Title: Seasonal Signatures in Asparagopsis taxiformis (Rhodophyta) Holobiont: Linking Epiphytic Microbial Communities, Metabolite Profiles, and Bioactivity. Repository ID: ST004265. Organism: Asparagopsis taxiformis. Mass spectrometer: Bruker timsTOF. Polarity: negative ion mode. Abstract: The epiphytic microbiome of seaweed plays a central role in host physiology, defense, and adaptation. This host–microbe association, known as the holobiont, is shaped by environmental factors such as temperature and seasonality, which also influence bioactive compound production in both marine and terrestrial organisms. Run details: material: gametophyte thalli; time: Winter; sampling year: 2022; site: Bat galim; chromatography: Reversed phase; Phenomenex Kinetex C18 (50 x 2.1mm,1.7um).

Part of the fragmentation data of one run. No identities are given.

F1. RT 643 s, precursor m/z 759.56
116.93 (9.95)
126.91 (23.27)
161.10 (41.21)
267.23 (8.00)
283.26 (18.47)
312.93 (7.64)
329.29 (35.89)
701.54 (6.57)
759.56 (100.00)

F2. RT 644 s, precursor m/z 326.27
281.25 (100.00)

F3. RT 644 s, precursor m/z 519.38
473.39 (100.00)
474.39 (32.96)
475.39 (6.70)

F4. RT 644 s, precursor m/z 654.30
112.99 (76.03)
118.99 (42.24)
162.98 (100.00)
165.01 (8.45)
285.00 (6.59)
293.17 (10.98)
312.29 (25.85)
313.29 (7.09)
397.14 (8.45)
560.78 (6.93)

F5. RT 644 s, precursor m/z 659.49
269.25 (43.82)
565.45 (10.96)
659.49 (100.00)

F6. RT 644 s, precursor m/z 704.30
641.55 (7.10)
641.57 (11.51)
642.58 (100.00)
643.58 (29.39)
644.55 (5.82)
644.58 (20.03)

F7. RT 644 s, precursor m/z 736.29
126.91 (4.73)
266.28 (3.65)
282.28 (100.00)
283.28 (14.88)
284.29 (2.11)
310.28 (3.36)
321.98 (2.74)
326.27 (34.25)
327.27 (8.55)
328.29 (3.53)
344.28 (4.73)
677.46 (3.19)

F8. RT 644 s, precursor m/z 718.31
126.90 (13.77)
249.18 (7.36)
251.20 (8.87)
255.23 (8.11)
312.29 (100.00)
313.29 (17.36)
659.36 (8.49)
716.56 (6.98)

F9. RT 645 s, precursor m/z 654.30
112.99 (12.18)
113.99 (2.23)
118.99 (44.56)
126.91 (2.66)
162.98 (100.00)
163.99 (4.51)
165.01 (3.04)
165.02 (2.39)
312.18 (2.39)
312.29 (41.31)
313.30 (7.23)
410.28 (2.50)
534.31 (2.77)

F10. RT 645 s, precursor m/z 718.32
249.19 (16.72)
312.29 (100.00)
313.30 (31.47)
500.38 (19.02)
718.61 (16.06)

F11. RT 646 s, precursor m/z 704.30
116.92 (7.98)
126.91 (10.31)
641.54 (7.39)
641.57 (16.54)
642.57 (100.00)
643.57 (37.74)
644.59 (11.09)
645.58 (10.89)
702.54 (7.98)

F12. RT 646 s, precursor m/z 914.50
126.91 (100.00)
868.50 (11.11)
869.51 (3.79)
